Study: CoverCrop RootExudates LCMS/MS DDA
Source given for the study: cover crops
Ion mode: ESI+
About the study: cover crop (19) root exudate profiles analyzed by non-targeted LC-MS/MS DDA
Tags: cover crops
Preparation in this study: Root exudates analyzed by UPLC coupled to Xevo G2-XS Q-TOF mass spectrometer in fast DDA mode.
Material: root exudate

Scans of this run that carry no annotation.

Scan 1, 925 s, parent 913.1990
913.201 | 1000
875.096 | 286
641.833 | 128
683.966 | 103
724.456 | 82
669.516 | 76
650.806 | 73
762.061 | 70
517.692 | 61
895.907 | 61
732.824 | 58
591.120 | 55
713.532 | 55
896.968 | 55

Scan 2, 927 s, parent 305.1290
265.019 | 1000
104.993 | 571
206.082 | 551
125.069 | 449
288.210 | 449
246.219 | 367

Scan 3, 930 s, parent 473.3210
473.318 | 1000
245.109 | 437
161.020 | 419
305.157 | 419
438.174 | 419

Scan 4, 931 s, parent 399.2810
217.103 | 1000
233.116 | 610
396.459 | 586
251.092 | 512
326.153 | 512
305.240 | 488
382.197 | 464
147.011 | 439
215.083 | 439
227.091 | 439

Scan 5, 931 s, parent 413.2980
330.859 | 1000
163.070 | 730
161.974 | 568
243.135 | 568
243.092 | 514
239.097 | 487

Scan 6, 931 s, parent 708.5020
663.462 | 1000
607.400 | 861
664.459 | 424
608.389 | 269
133.106 | 75
551.327 | 64
495.265 | 55
493.036 | 48
665.463 | 48
263.205 | 45
200.152 | 43
341.103 | 39
626.940 | 39
306.200 | 38
554.919 | 38
230.088 | 36
552.319 | 36
668.973 | 36
537.320 | 34
552.300 | 34
256.102 | 32
388.053 | 32

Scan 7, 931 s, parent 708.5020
663.454 | 1000
607.392 | 799
664.472 | 272
551.330 | 194
608.409 | 148
664.446 | 108
670.694 | 100
608.379 | 95
663.491 | 62
123.042 | 59
377.060 | 35
599.345 | 33
454.465 | 30
504.693 | 30
643.633 | 30

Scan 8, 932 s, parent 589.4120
355.211 | 1000
464.539 | 830
433.220 | 574
385.197 | 426
133.087 | 404
437.880 | 404
267.860 | 383

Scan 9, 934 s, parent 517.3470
445.173 | 1000
234.086 | 800
478.268 | 800
307.189 | 760
462.210 | 760
315.193 | 720
347.162 | 720

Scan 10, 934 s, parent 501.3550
295.173 | 1000
379.806 | 440
375.774 | 369
283.126 | 262
287.177 | 213
135.085 | 191
461.202 | 163
210.896 | 149
270.012 | 142
367.066 | 135
135.077 | 128
227.062 | 128
458.291 | 128

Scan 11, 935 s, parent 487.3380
319.105 | 1000
217.063 | 879
205.075 | 788
300.800 | 697
222.106 | 636
441.109 | 636
448.089 | 636
446.137 | 545

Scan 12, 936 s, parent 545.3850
500.311 | 1000
500.282 | 507
351.041 | 260
397.336 | 247
500.397 | 234

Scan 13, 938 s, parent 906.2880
429.091 | 1000
355.072 | 634
281.053 | 515
430.083 | 302
341.025 | 208
221.090 | 204
503.108 | 177
356.083 | 168
696.672 | 152
221.076 | 149
295.104 | 143
622.452 | 105
906.290 | 99
295.124 | 94
296.094 | 90
577.124 | 87
369.112 | 81
371.101 | 63
430.109 | 58
476.024 | 56
738.944 | 52
207.028 | 49

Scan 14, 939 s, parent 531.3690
296.051 | 1000
504.364 | 519
285.080 | 444
451.006 | 408
511.387 | 408
201.978 | 389
485.326 | 370
221.113 | 352
342.003 | 352
475.380 | 352
415.674 | 333

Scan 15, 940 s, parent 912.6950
912.686 | 1000
726.311 | 153
607.510 | 103
883.933 | 103
307.141 | 91
849.591 | 88
630.001 | 85
104.114 | 77
358.069 | 71
843.024 | 65
526.427 | 59
712.080 | 59
699.610 | 53

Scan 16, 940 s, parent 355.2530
230.166 | 1000
245.116 | 603
229.156 | 580
230.142 | 452
150.099 | 397
245.058 | 383
309.116 | 356
279.152 | 342
249.111 | 274
257.159 | 274
283.171 | 260

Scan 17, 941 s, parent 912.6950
577.136 | 1000
906.902 | 816
707.944 | 711
824.552 | 711
250.167 | 658
432.086 | 579
871.089 | 579
692.802 | 553
885.616 | 553
617.296 | 526
357.065 | 500
761.108 | 474

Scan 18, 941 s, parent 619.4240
619.422 | 1000
301.176 | 416
133.085 | 226
526.991 | 217
546.510 | 217
239.147 | 199
581.039 | 163

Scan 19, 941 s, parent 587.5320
542.296 | 1000
371.241 | 565
539.355 | 522
407.110 | 500
506.935 | 500
520.110 | 500
358.125 | 457
162.994 | 413
362.064 | 391

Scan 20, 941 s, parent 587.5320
273.128 | 1000
454.071 | 638
546.487 | 414
399.029 | 345
299.984 | 328

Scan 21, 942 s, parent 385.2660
347.193 | 1000
367.214 | 825
179.066 | 625
251.126 | 575
167.073 | 500
221.214 | 500
286.111 | 500
233.106 | 475
273.084 | 450
361.301 | 450

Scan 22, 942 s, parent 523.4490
219.102 | 1000
431.748 | 646
354.121 | 521
383.181 | 417

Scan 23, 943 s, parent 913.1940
428.961 | 1000
405.110 | 773
261.188 | 750
369.374 | 614
592.906 | 546
628.592 | 455
247.259 | 432
777.918 | 432

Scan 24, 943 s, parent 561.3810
420.453 | 1000
325.739 | 603
371.919 | 476
543.504 | 460
352.070 | 444
409.120 | 381
477.250 | 381
388.660 | 365
501.389 | 286

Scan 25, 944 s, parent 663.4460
551.333 | 1000
392.082 | 229
607.407 | 224
308.842 | 208
608.387 | 203
90.977 | 160
495.278 | 155
525.396 | 139
221.036 | 128
255.161 | 128
657.979 | 128
608.410 | 123
431.046 | 112
605.424 | 112
495.253 | 107
378.192 | 101
106.964 | 96
249.886 | 96
439.190 | 96
551.309 | 96
552.318 | 96
561.938 | 96

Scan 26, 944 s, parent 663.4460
607.385 | 1000
551.323 | 715
495.253 | 538
608.410 | 519
319.158 | 355
186.128 | 241
345.158 | 234
371.243 | 177
101.990 | 158
622.965 | 158
312.249 | 152
608.379 | 146
427.140 | 139
89.059 | 127
295.168 | 127
578.157 | 120
622.474 | 120
434.932 | 114
581.940 | 114
636.393 | 114

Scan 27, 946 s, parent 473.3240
202.066 | 1000
156.959 | 500
373.208 | 379
456.205 | 303
203.134 | 288
446.244 | 273

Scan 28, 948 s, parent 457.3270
457.329 | 1000
369.229 | 164
209.125 | 151
247.097 | 137
217.033 | 110
228.135 | 96
336.188 | 91
409.280 | 91
430.200 | 87

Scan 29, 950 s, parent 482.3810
441.297 | 1000
218.187 | 132
159.106 | 101
133.088 | 99
186.083 | 81
107.968 | 79
441.234 | 64
433.969 | 62
399.073 | 59
280.199 | 53
442.311 | 53
134.087 | 51
357.145 | 44
189.021 | 42
369.159 | 42
253.047 | 40
316.160 | 40
442.283 | 40

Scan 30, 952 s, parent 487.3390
359.021 | 1000
107.966 | 658
237.107 | 610
311.198 | 585
174.996 | 463
251.019 | 463
447.316 | 463
116.048 | 439
158.965 | 439

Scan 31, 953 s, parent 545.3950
545.389 | 1000
273.110 | 194
500.294 | 102
267.096 | 99
132.995 | 95
500.318 | 84
265.251 | 74
245.067 | 70
440.286 | 70
377.206 | 67
464.951 | 67
151.098 | 63
291.160 | 63

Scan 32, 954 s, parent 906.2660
429.093 | 1000
429.081 | 485
281.059 | 258
906.257 | 234
295.124 | 217
356.082 | 208
430.085 | 172
431.087 | 144
345.170 | 138
734.919 | 138
430.103 | 135
629.682 | 130
221.076 | 124
341.043 | 124
355.064 | 124
415.053 | 121
355.077 | 113
769.595 | 107
431.105 | 104
440.970 | 101
500.784 | 93
289.238 | 87

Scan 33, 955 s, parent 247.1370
124.086 | 1000
124.092 | 373
148.089 | 136
125.093 | 126
141.018 | 118
83.067 | 91
107.055 | 51
118.055 | 30
141.006 | 30
83.061 | 29
166.110 | 28
120.077 | 27
133.100 | 27
121.082 | 25
175.120 | 24
122.095 | 23
142.075 | 23
173.053 | 23
176.045 | 23

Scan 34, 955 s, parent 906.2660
429.091 | 1000
355.073 | 705
356.081 | 189
430.096 | 179
221.084 | 107
356.066 | 104
504.109 | 102
725.935 | 91
221.096 | 81
439.885 | 73
341.015 | 62
415.054 | 62
646.564 | 62
430.106 | 61
419.745 | 60
601.545 | 60
853.594 | 57
355.097 | 55
431.086 | 55
687.048 | 52
295.105 | 47
503.113 | 47

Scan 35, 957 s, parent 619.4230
573.410 | 1000
369.928 | 943
233.921 | 829
576.352 | 800
543.468 | 715
496.422 | 600
601.360 | 600
557.370 | 572
602.574 | 572

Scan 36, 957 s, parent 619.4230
619.423 | 1000
557.430 | 257
561.401 | 147
375.121 | 131
602.294 | 110
324.178 | 105
133.088 | 100
264.118 | 94

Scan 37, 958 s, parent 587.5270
587.535 | 1000
301.077 | 109
347.206 | 92
559.392 | 88
547.072 | 84
281.968 | 80

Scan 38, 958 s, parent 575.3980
441.198 | 1000
164.915 | 600
259.932 | 600
301.072 | 600
390.723 | 600

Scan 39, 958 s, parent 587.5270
587.533 | 1000
309.996 | 189
401.258 | 170
132.989 | 151
488.950 | 151
189.995 | 126
538.345 | 126
452.981 | 120
158.962 | 113
247.087 | 113

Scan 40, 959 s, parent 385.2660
217.113 | 1000
375.385 | 647
202.995 | 549
307.980 | 490
256.261 | 471
297.249 | 412
250.016 | 392
103.018 | 373
203.061 | 373
251.051 | 373
237.153 | 353
288.039 | 353
299.154 | 353
345.198 | 353

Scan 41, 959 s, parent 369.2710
109.111 | 1000
329.134 | 600
165.041 | 477
107.046 | 400
187.070 | 384
324.311 | 369
137.053 | 338
286.167 | 338
369.269 | 338
238.078 | 323
253.145 | 308
207.137 | 292
288.172 | 292
277.172 | 277
337.201 | 277

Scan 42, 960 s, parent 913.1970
913.208 | 1000
629.175 | 165
663.438 | 165
607.044 | 146
262.154 | 139
876.054 | 139
496.838 | 120

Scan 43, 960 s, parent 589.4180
188.110 | 1000
353.003 | 1000
369.127 | 1000
387.323 | 950
506.968 | 950
89.065 | 900
167.066 | 900
311.094 | 900
425.264 | 900
459.320 | 900

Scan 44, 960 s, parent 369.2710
235.139 | 1000
244.178 | 764
285.144 | 600
341.145 | 545
192.006 | 491
148.086 | 454
193.115 | 436
217.084 | 382
329.137 | 382
62.980 | 364
263.163 | 364
74.097 | 345
125.023 | 345
132.088 | 327
149.127 | 327
213.036 | 327

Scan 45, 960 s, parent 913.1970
913.204 | 1000
87.049 | 178
908.774 | 63
322.912 | 57
532.607 | 48
669.206 | 46
731.883 | 46
813.032 | 44
827.951 | 42
296.158 | 38
788.992 | 38

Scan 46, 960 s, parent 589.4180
416.348 | 1000
378.223 | 967
173.055 | 900
530.286 | 834
393.095 | 800
509.371 | 767
411.181 | 700
157.083 | 667
369.072 | 667
516.295 | 667

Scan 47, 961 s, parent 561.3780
311.249 | 1000
327.016 | 350
439.807 | 350
93.030 | 333
309.008 | 333
391.180 | 333
474.403 | 333
384.103 | 300

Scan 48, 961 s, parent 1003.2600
431.101 | 1000
372.125 | 750
975.612 | 687
355.082 | 625
674.633 | 562
986.131 | 562

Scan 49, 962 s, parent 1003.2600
1003.255 | 1000
824.533 | 161
719.257 | 35
798.079 | 30
778.771 | 29
725.292 | 27
507.090 | 22
603.053 | 21
654.149 | 21
357.080 | 20
846.318 | 20

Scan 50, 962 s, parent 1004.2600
433.085 | 1000
229.791 | 945
705.379 | 722
733.092 | 611
771.521 | 583
539.930 | 556
575.396 | 528

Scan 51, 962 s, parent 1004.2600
1004.250 | 1000
450.426 | 24
507.599 | 18
671.397 | 18
872.515 | 15
974.037 | 15
509.562 | 14
550.997 | 14
622.267 | 13
977.337 | 13
735.849 | 12
784.049 | 12
950.484 | 12
985.939 | 12
240.029 | 11
439.456 | 11
489.404 | 11
971.702 | 11

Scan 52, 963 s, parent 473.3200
122.099 | 1000
413.280 | 733
389.024 | 633
433.210 | 633
107.069 | 600
191.109 | 600

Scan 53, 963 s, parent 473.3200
213.014 | 1000
428.247 | 643
368.288 | 595
429.238 | 524
252.088 | 476
446.234 | 476
407.194 | 429

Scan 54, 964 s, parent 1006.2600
1006.247 | 1000
431.099 | 37
579.066 | 14
924.942 | 13
750.996 | 11
189.015 | 11
920.841 | 10
1001.626 | 10
373.221 | 10
407.885 | 10
447.115 | 10
489.660 | 10
857.321 | 10
877.019 | 10
939.196 | 10

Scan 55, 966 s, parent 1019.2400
616.110 | 1000
453.912 | 248
282.139 | 203
736.775 | 186
802.209 | 168
1001.931 | 168
680.595 | 159
727.784 | 159
798.992 | 159

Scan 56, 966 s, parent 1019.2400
1019.255 | 1000
759.736 | 128
431.025 | 118
776.919 | 93
685.453 | 88
773.816 | 88
942.538 | 88
998.004 | 88

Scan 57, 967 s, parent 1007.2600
843.261 | 1000
875.077 | 621
448.891 | 517
966.976 | 517
948.946 | 448
656.660 | 414
802.267 | 379
543.354 | 345
945.937 | 345
837.959 | 328
994.956 | 310

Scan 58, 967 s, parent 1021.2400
1021.249 | 1000
396.831 | 94
930.926 | 84
503.106 | 80
979.034 | 73
882.427 | 65

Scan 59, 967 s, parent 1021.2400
948.717 | 1000
259.911 | 974
630.479 | 795
169.120 | 641
895.720 | 590
860.050 | 564
882.507 | 513
1001.753 | 513
1011.350 | 513
1019.567 | 513
312.908 | 461
540.895 | 461
677.420 | 461

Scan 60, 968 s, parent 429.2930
158.960 | 1000
402.264 | 711
126.973 | 658
383.246 | 632
287.117 | 526
383.146 | 526
343.131 | 500
421.271 | 500
123.041 | 474
259.090 | 474

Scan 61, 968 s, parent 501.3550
277.168 | 1000
229.150 | 627
473.308 | 522
161.025 | 403
179.050 | 403
295.168 | 388
161.130 | 358
492.116 | 358
275.038 | 343
295.181 | 343
233.150 | 328
135.077 | 298
333.124 | 298
417.136 | 284
288.207 | 269

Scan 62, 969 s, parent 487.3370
352.245 | 1000
221.035 | 800
324.201 | 667
331.117 | 667
219.061 | 633
107.972 | 600
217.078 | 600
244.071 | 600
402.941 | 600

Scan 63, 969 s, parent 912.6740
912.685 | 1000
556.831 | 141
686.033 | 128
459.693 | 124
447.900 | 120
622.434 | 91
850.621 | 91
853.729 | 83
856.567 | 83
548.518 | 79
885.182 | 79
261.974 | 74
344.010 | 74
